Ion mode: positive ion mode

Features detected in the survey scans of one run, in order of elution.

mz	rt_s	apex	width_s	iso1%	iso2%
383.116	232	8.1e1	4	-	-
595.155	232	5.7e1	3	-	-
381.103	232	5.0e1	5	-	-
739.201	232	3.3e1	4	-	-
319.138	233	1.3e2	3	-	-
452.023	233	1.1e2	3	-	-
423.074	233	1.1e2	3	-	-
398.106	233	7.7e1	3	-	-
479.074	233	7.1e1	4	-	-
1010.055	233	7.1e1	3	-	-
382.091	233	7.1e1	3	-	-
533.989	233	5.9e1	2	-	-
219.057	233	4.9e1	4	-	-
421.100	233	3.1e1	3	-	-
784.225	233	3.1e1	2	60	-
415.109	233	5.6e1	3	-	-
269.056	233	5.4e1	3	-	-
266.122	234	1.3e2	3	-	-
428.169	234	1.3e2	4	-	-
408.092	234	3.0e1	3	-	-
562.045	234	3.0e1	4	-	-
355.171	235	1.0e2	3	-	-
209.150	235	7.3e1	2	-	-
216.138	235	5.6e1	3	-	-
796.231	238	5.1e1	4	-	-
418.165	238	1.3e2	3	-	-
425.081	238	1.2e2	4	-	-
224.065	238	1.0e2	4	-	-
432.179	238	9.7e1	3	-	-
386.114	238	9.5e1	4	-	-
741.217	238	7.3e1	4	-	-
790.272	238	6.9e1	2	-	-
635.148	238	6.6e1	4	-	-
320.014	238	3.7e1	3	-	-
208.068	239	1.3e2	3	-	-
411.077	239	1.2e2	5	-	-
409.108	239	1.1e2	4	-	-
175.036	239	4.4e1	4	-	-
174.967	239	3.6e1	3	-	-
369.110	239	3.2e1	3	-	-
209.149	240	7.4e1	4	-	-
189.123	240	4.8e1	3	-	-
425.152	241	5.3e1	2	-	-
225.145	241	5.2e1	3	-	-
191.142	241	4.8e1	3	-	-
355.113	242	4.2e1	3	-	-
154.983	243	3.6e1	6	-	-
111.978	244	3.7e1	7	-	-
492.143	245	5.6e1	3	-	-
757.207	246	6.2e1	6	-	-
111.982	248	3.0e1	5	-	-
207.062	250	6.4e1	5	-	-
154.987	250	3.2e1	7	-	-
102.014	251	4.2e1	13	-	-
193.048	252	3.9e1	5	-	-
111.978	252	3.6e1	7	-	-
484.175	253	1.2e2	3	28	-
164.017	253	3.2e1	3	-	-
649.085	255	6.1e1	3	-	-
487.028	255	4.1e1	4	-	-
617.139	256	3.9e1	4	-	-
648.074	256	7.3e1	4	-	-
376.039	256	3.4e1	4	-	-
340.153	257	7.4e1	3	-	-
231.048	257	4.9e1	3	-	-
127.036	257	4.6e1	3	-	-
417.066	257	4.5e1	3	-	-
346.089	257	3.2e1	5	-	-
128.953	258	6.8e1	5	-	-
186.955	259	6.9e1	21	-	-
625.160	260	4.7e1	3	-	-
237.187	261	8.0e1	4	-	-
741.217	261	6.5e1	4	48	-
575.165	261	6.5e1	4	-	-
575.173	262	6.1e1	4	-	-
369.186	262	3.0e1	3	-	-
207.133	263	3.6e1	5	14	-
102.012	264	5.2e1	40	-	-
512.197	266	5.4e1	3	-	-
512.205	266	5.2e1	4	-	-
535.992	267	3.9e1	4	-	-
455.033	267	3.3e1	4	45	-
205.039	268	6.7e1	4	-	-
422.015	268	5.4e1	3	-	-
534.992	268	5.2e1	4	-	-
207.054	268	3.3e1	3	-	-
532.984	268	3.1e1	4	-	-
799.325	268	1.1e2	5	54	-
452.023	268	7.9e1	5	-	-
206.048	268	7.3e1	4	-	-
177.049	268	5.1e1	4	19	-
453.031	268	3.9e1	3	-	-
423.061	269	9.3e1	4	-	-
186.953	271	5.8e1	6	-	-
154.991	272	3.8e1	6	-	-
440.106	273	1.1e2	4	-	-
165.125	273	4.6e1	4	-	-
225.146	273	1.1e2	2	-	-
154.987	273	3.5e1	9	-	-
569.081	275	4.2e1	4	-	-
111.979	275	3.6e1	8	-	-
528.052	276	9.6e1	4	35	-
674.107	276	7.1e1	4	-	-
1210.238	276	3.0e1	3	-	-
632.080	277	9.9e1	4	52	-
503.179	280	7.0e1	5	-	-
206.083	280	3.5e1	5	-	-
141.956	281	8.1e1	9	-	-
219.100	281	6.6e1	5	-	-
143.037	281	3.1e1	9	-	-
186.956	283	7.4e1	11	-	-
111.982	286	3.5e1	11	-	-
325.100	287	5.4e1	4	-	-
155.067	287	3.9e1	5	-	-
436.173	288	1.0e2	6	-	-
186.953	288	6.6e1	9	-	-
457.102	288	4.4e1	3	-	-
188.107	288	3.8e1	4	-	-
472.056	288	3.8e1	3	-	-
128.950	290	7.6e1	59	-	-
350.005	293	1.3e2	5	-	-
365.037	293	1.3e2	6	26	-
757.164	293	3.2e1	3	-	-
619.067	293	6.8e1	5	-	-
413.013	293	6.5e1	4	-	-
412.009	293	6.1e1	3	-	-
987.193	293	5.5e1	3	-	-
545.114	293	4.1e1	3	-	-
733.086	293	4.1e1	3	-	-
369.094	293	3.9e1	4	-	-
440.004	293	3.6e1	5	-	-
438.025	293	3.0e1	4	-	-
392.036	294	1.3e2	5	-	-
207.476	294	8.6e1	3	-	-
633.098	294	8.3e1	4	29	-
363.064	294	8.3e1	5	-	-
681.152	294	7.7e1	3	-	-
1385.259	294	6.8e1	4	70	-
351.009	294	5.9e1	5	24	40
601.054	294	4.7e1	4	-	-
503.114	294	4.2e1	3	-	-
356.071	294	4.1e1	3	-	-
665.126	294	3.9e1	4	-	-
1413.227	294	3.5e1	3	-	-
517.123	294	8.9e1	5	-	-
679.142	294	8.7e1	4	66	-
719.101	294	7.7e1	5	-	-
700.163	294	5.6e1	3	-	-
147.043	294	5.4e1	5	-	-
393.046	294	5.3e1	4	-	-
589.109	294	4.1e1	3	-	-
812.141	294	4.1e1	3	-	-
359.104	294	4.0e1	5	-	-
531.115	294	3.7e1	4	-	-
721.257	294	3.2e1	3	-	-
1418.259	294	3.1e1	3	-	-
464.202	295	8.3e1	4	40	-
257.098	295	7.8e1	4	-	-
1073.138	295	4.7e1	2	-	-
419.145	295	4.2e1	4	-	-
367.012	295	3.8e1	4	-	-
825.308	295	3.7e1	5	-	-
1060.150	295	3.2e1	5	81	-
663.103	295	3.0e1	4	-	-
450.192	295	1.3e2	5	-	-
469.178	295	4.7e1	3	-	-
355.060	295	3.8e1	4	-	-
472.058	295	3.7e1	3	-	-
179.068	296	6.6e1	3	-	-
251.182	296	4.5e1	9	-	-
365.171	296	4.4e1	4	-	-
325.054	298	1.3e2	4	27	-
393.995	298	7.6e1	5	-	-
396.009	298	5.6e1	7	-	-
1075.167	298	4.5e1	4	-	-
649.126	298	3.6e1	6	-	-
339.063	299	8.2e1	10	-	-
703.134	299	5.4e1	4	-	-
209.059	299	4.9e1	4	-	-
326.062	299	3.1e1	3	-	-
182.187	304	8.2e1	5	22	-
573.260	306	3.5e1	4	-	-
133.101	307	4.7e1	5	-	-
559.192	307	4.3e1	4	-	-
335.056	307	3.6e1	3	20	-
110.016	307	3.5e1	35	-	-
207.133	307	3.4e1	6	-	-
191.140	308	6.8e1	5	-	-
154.986	310	3.7e1	5	-	-
143.040	310	3.1e1	4	-	-
237.108	311	4.1e1	4	-	-
124.111	312	7.6e1	5	-	-
437.057	313	1.2e2	5	31	-
384.142	313	1.2e2	4	23	-
238.091	313	7.4e1	6	-	-
400.142	313	5.4e1	7	-	-
420.054	313	3.0e1	4	-	-
188.107	313	7.9e1	5	-	-
204.085	313	5.3e1	4	-	-
209.150	314	3.0e1	4	-	-
